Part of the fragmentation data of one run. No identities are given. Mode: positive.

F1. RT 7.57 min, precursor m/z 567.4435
109.101	29
133.086	45
156.181	37
177.111	31
197.118	44
199.146	33
207.105	31
213.165	40
223.174	34
224.164	33
248.932	46
254.106	36
277.129	52
278.315	49
279.049	32
283.258	87
284.139	34
285.269	42
312.298	36
318.689	54
329.309	29
347.853	52
353.085	36
371.221	29
406.815	45
427.246	33
430.168	37
469.392	29
503.293	36
517.457	63
532.400	37
564.388	33
564.430	32
565.361	29
565.403	57
567.437	100

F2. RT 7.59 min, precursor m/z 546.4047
119.080	42
133.093	34
167.144	37
186.169	43
186.188	26
191.177	24
193.114	41
218.077	36
253.143	33
276.009	32
284.277	27
286.237	30
293.861	36
303.072	30
309.277	25
313.279	36
340.833	32
345.207	29
350.233	37
367.312	22
404.233	23
449.389	23
453.321	22
461.219	38
467.345	25
479.342	28
484.356	35
485.371	28
499.265	39
511.339	24
526.121	33
526.427	28
527.485	36
544.337	24
544.481	30
546.410	100

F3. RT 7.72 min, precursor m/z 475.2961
96.041	27
107.084	16
147.122	20
199.093	25
203.087	21
221.144	28
230.110	30
230.832	25
243.185	38
251.048	84
252.037	21
261.218	24
278.912	29
307.113	73
312.267	20
313.273	53
329.157	22
345.229	23
363.168	100
364.175	22
376.288	25
378.072	19
381.178	20
419.230	28
419.299	28
420.236	17
421.345	19
428.759	22
441.351	20
452.268	19
459.300	16
459.402	23
462.313	16
464.688	19
473.346	51
475.302	55

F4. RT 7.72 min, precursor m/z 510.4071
91.079	67
107.084	43
113.130	51
131.076	62
133.087	55
141.163	52
149.133	45
151.039	44
175.112	59
175.138	43
176.107	46
177.106	49
195.138	55
218.124	35
243.012	53
250.223	45
272.259	55
303.151	42
307.263	42
308.935	40
309.281	43
339.707	36
345.247	50
356.804	51
377.319	40
456.820	35
465.378	47
465.455	49
471.324	37
475.363	43
493.260	55
493.404	95
507.337	83
507.381	54
508.416	48
510.406	100

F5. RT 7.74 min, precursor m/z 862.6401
87.046	22
89.062	20
97.100	20
98.104	21
110.883	28
133.084	59
135.089	19
152.109	26
161.119	22
175.098	20
176.094	20
177.109	32
211.256	27
223.153	25
238.935	18
243.136	18
269.227	23
328.833	23
365.196	19
366.965	21
375.213	18
404.125	21
410.315	22
413.130	23
432.835	18
446.373	19
461.928	25
507.310	20
519.266	19
519.308	18
803.451	19
821.168	23
850.941	19
859.644	19
860.551	26
862.643	100

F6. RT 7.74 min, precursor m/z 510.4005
95.083	30
133.084	91
155.097	33
175.146	27
177.114	32
183.213	26
194.126	26
220.237	50
258.955	32
266.141	39
283.171	42
285.179	39
290.995	27
302.273	29
308.236	34
309.291	39
323.140	37
327.864	30
359.320	33
360.320	30
363.280	28
370.171	34
395.812	29
453.842	43
462.843	28
465.382	37
490.865	37
493.399	26
493.507	30
494.411	28
505.668	29
507.381	26
507.995	29
508.389	29
508.847	33
510.400	100

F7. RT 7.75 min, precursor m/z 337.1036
133.084	45
149.026	31
170.149	25
180.917	28
252.887	9
257.240	30
319.271	31
321.203	25
337.103	100

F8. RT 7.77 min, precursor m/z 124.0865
118.727	31
124.086	100

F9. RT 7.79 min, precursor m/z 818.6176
125.094	22
127.148	22
133.084	26
134.093	20
164.926	25
170.957	20
188.135	26
206.999	19
211.074	22
243.185	22
253.881	32
267.186	22
280.156	33
283.992	26
297.234	29
329.190	24
329.316	26
359.211	21
423.196	24
423.380	21
439.353	20
479.344	24
527.330	19
529.336	20
572.397	23
575.874	26
615.306	25
629.475	20
651.038	22
678.954	20
679.436	21
691.542	25
703.486	27
755.412	20
807.989	24
818.615	100

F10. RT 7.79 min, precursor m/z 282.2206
134.112	9
135.094	7
136.077	3
147.115	8
148.934	8
184.894	5
194.060	5
195.875	7
211.146	10
225.962	4
247.238	8
249.902	8
256.084	6
263.233	8
282.221	100

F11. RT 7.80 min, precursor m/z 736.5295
111.120	15
126.096	21
151.076	15
181.161	17
186.894	23
191.188	14
195.083	18
198.031	16
242.845	18
255.178	15
308.886	19
313.283	21
319.758	18
334.219	23
344.313	14
345.240	18
394.303	13
397.206	16
431.010	14
445.252	17
455.224	15
511.321	14
536.467	22
539.358	16
574.468	17
596.414	14
619.336	33
639.253	13
642.535	14
649.411	17
678.436	15
727.472	19
732.573	14
733.403	20
734.017	21
736.529	100

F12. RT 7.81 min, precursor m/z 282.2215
109.109	15
135.100	10
148.122	15
198.085	2
209.195	10
210.128	16
211.132	14
221.120	11
223.049	9
263.898	16
265.137	23
280.219	12
282.221	100

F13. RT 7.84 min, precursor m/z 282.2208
183.208	31
184.213	32
184.891	16
246.227	21
261.906	14
263.240	35
265.143	22
282.221	100

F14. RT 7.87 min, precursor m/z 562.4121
83.084	23
91.052	23
120.091	26
123.114	22
143.104	30
144.107	35
179.175	27
183.079	29
187.027	20
191.111	25
191.178	23
200.169	27
229.191	22
235.177	28
237.196	21
245.136	24
255.206	20
269.188	25
295.089	22
305.173	37
309.249	30
314.293	23
407.341	26
423.330	22
425.331	24
439.373	25
483.371	27
485.364	68
486.361	20
499.385	21
534.209	30
544.434	27
559.416	100
560.178	29
560.215	21
560.416	84

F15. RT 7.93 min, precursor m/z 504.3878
90.984	27
109.097	35
157.081	34
171.105	35
203.062	24
210.122	30
212.871	25
213.111	68
214.120	19
217.089	40
229.104	37
231.125	66
233.124	27
239.237	39
241.128	21
277.828	25
299.057	23
313.275	60
314.269	25
346.660	24
385.257	21
438.233	39
440.491	30
446.125	21
449.339	21
449.414	27
457.802	31
465.181	24
465.344	22
469.351	100
470.361	25
470.470	21
471.350	20
476.304	27
478.198	35
485.402	26

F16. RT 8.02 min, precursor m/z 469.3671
89.062	44
95.088	41
105.931	43
109.116	49
111.116	39
121.095	30
133.085	68
137.136	45
142.999	45
187.141	35
199.144	30
214.097	35
219.904	32
243.205	37
266.193	39
298.916	32
300.227	34
315.295	41
318.711	42
340.704	39
348.710	45
352.794	44
357.285	37
364.122	55
374.355	36
392.348	41
401.317	32
409.344	49
422.350	34
433.382	34
450.401	58
453.347	37
461.342	46
463.316	42
467.261	37
469.369	100

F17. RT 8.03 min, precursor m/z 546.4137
87.090	36
107.974	33
162.908	28
163.070	37
178.073	30
183.092	28
189.104	43
211.146	100
245.139	41
247.163	34
250.985	36
255.156	39
261.189	28
269.228	25
284.850	27
299.198	25
301.213	28
314.286	36
316.765	34
319.303	28
409.309	36
411.133	26
419.320	26
421.325	37
423.343	27
451.362	27
453.495	27
469.369	30
471.369	29
499.078	33
529.396	30
541.618	32
542.382	28
543.286	26
543.415	32
544.787	27

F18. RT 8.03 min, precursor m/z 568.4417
99.081	79
99.118	69
107.088	81
133.089	64
145.104	69
149.079	92
177.111	50
184.891	72
191.108	96
197.227	100
206.916	75
233.121	79
253.185	50
261.083	57
262.048	56
266.251	61
271.955	62
275.127	53
301.275	89
309.169	51
314.276	74
339.297	83
341.207	93
345.273	86
368.246	64
369.208	50
437.251	62
473.316	64
476.335	86
483.359	58
497.756	58
523.409	82
550.523	46
551.445	93
552.464	57
561.906	65

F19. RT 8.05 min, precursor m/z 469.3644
123.115	45
128.127	35
135.096	37
140.986	36
157.099	36
179.178	50
186.964	34
194.988	52
195.130	43
199.146	50
217.142	49
221.147	49
227.072	42
229.158	34
239.178	36
258.194	43
262.199	43
292.864	36
313.276	40
317.888	38
339.308	35
369.792	46
391.336	34
405.053	40
409.353	42
431.216	40
449.375	65
450.342	34
450.376	35
452.369	36
452.462	40
453.378	40
461.332	47
461.847	38
463.337	61
469.370	100

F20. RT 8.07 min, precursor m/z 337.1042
95.087	13
155.110	19
156.149	17
200.859	22
200.952	10
206.116	13
237.129	18
285.266	14
309.932	13
320.053	15
321.310	24
321.670	5
322.309	18
337.105	100

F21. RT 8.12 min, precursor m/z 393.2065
116.054	35
139.104	37
141.099	18
151.091	30
156.142	41
167.036	7
172.114	100
173.119	31
173.951	14
179.178	12
200.881	22
204.089	24
229.785	34
230.132	17
264.060	20
304.822	26
347.738	22
367.197	26
372.204	21
375.240	16
375.317	18
375.348	29
390.979	16
391.309	18

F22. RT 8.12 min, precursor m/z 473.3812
80.949	38
97.116	28
101.095	38
125.032	36
125.098	30
129.054	28
138.130	28
161.129	38
171.016	36
185.129	27
199.135	33
203.181	28
217.148	77
229.917	33
239.233	35
315.235	31
337.289	26
346.878	37
349.151	31
355.139	26
364.775	33
399.185	32
402.979	46
405.233	38
411.331	50
416.828	38
425.288	26
434.284	42
454.338	34
455.361	100
455.373	62
455.387	70
456.372	91
458.389	30
471.324	28
471.370	85

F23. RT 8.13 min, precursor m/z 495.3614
95.083	41
111.049	33
113.137	25
141.087	21
189.132	18
231.134	40
253.875	25
296.101	29
302.176	24
309.271	22
310.012	16
333.286	26
352.813	21
354.289	16
371.247	20
380.779	27
381.303	24
382.286	36
383.305	22
390.751	32
391.384	32
400.796	21
433.328	28
447.398	11
447.920	31
449.368	16
461.416	22
471.186	24
475.364	19
479.394	21
492.364	19
493.347	18
495.365	100

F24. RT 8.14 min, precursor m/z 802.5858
108.086	30
133.089	37
184.070	29
205.118	23
221.041	32
228.131	27
243.229	30
245.912	25
258.233	33
262.908	27
297.125	31
299.270	26
316.069	33
329.100	26
335.157	32
337.107	29
340.257	27
345.007	33
346.220	26
376.767	32
385.768	27
388.781	27
437.343	24
451.360	32
462.685	35
465.340	27
491.333	27
501.297	28
544.291	38
631.334	25
695.421	26
733.452	30
770.706	32
799.181	33
799.603	25
802.588	100

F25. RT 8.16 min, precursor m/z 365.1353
97.102	16
139.059	3
151.092	30
168.881	3
173.082	24
184.894	20
187.122	27
198.107	32
221.029	3
226.946	10
244.101	25
255.216	6
280.921	28
284.290	37
285.145	35
293.184	20
308.142	26
347.341	25
360.018	26
365.136	100

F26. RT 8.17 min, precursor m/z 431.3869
96.053	70
109.101	28
119.087	53
159.117	55
174.140	61
178.131	55
187.147	29
214.988	49
217.121	52
222.969	43
226.961	28
231.182	28
235.171	47
240.175	35
244.847	32
256.221	67
261.257	51
271.244	45
283.239	42
286.106	36
315.263	50
319.261	37
346.793	30
356.252	39
359.129	40
388.781	29
391.423	43
395.381	100
396.362	58
399.336	50
413.381	58
414.405	28
414.830	35
415.198	52
428.899	38
429.336	33

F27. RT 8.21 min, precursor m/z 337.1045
119.961	33
161.129	36
185.023	25
190.164	32
246.864	4
260.855	37
268.846	30
296.077	24
301.282	19
335.190	27
337.105	100

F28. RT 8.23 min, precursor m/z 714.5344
96.086	41
113.130	35
143.073	46
145.125	47
201.160	40
221.111	32
242.894	56
251.158	35
258.913	35
259.172	30
276.051	41
277.099	41
314.279	28
325.200	29
325.833	36
329.179	40
351.257	33
357.210	29
373.126	30
410.263	31
427.303	28
439.274	44
443.383	40
446.730	29
457.258	28
483.057	30
489.365	30
494.294	40
520.319	46
571.361	28
616.307	30
617.466	100
618.451	30
677.495	30
712.562	32
714.534	74

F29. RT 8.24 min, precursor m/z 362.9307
107.069	31
117.091	34
135.006	59
149.021	26
153.089	58
161.078	27
164.083	58
164.108	38
184.891	33
226.947	100
228.876	16
231.218	27
282.720	27
304.826	39
315.934	17
319.300	50
347.271	31
361.302	44

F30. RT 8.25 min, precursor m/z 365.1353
80.949	46
127.148	49
149.028	28
162.938	50
173.134	34
181.201	59
184.891	42
216.837	39
226.959	48
241.233	10
242.844	60
243.098	34
252.123	33
293.166	50
295.093	29
320.288	50
324.274	40
326.059	14
326.372	9
347.307	41
365.132	100

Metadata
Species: Homo sapiens
MS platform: maXis
Study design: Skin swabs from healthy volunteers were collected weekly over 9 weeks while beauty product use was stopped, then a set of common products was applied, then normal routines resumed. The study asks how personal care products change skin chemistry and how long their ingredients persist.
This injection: treatment: personal products resumed; material: skin swab, Foot; time: week 9; method: C18 positive ESI, maXis Q-TOF; clinical group: healthy
Dataset: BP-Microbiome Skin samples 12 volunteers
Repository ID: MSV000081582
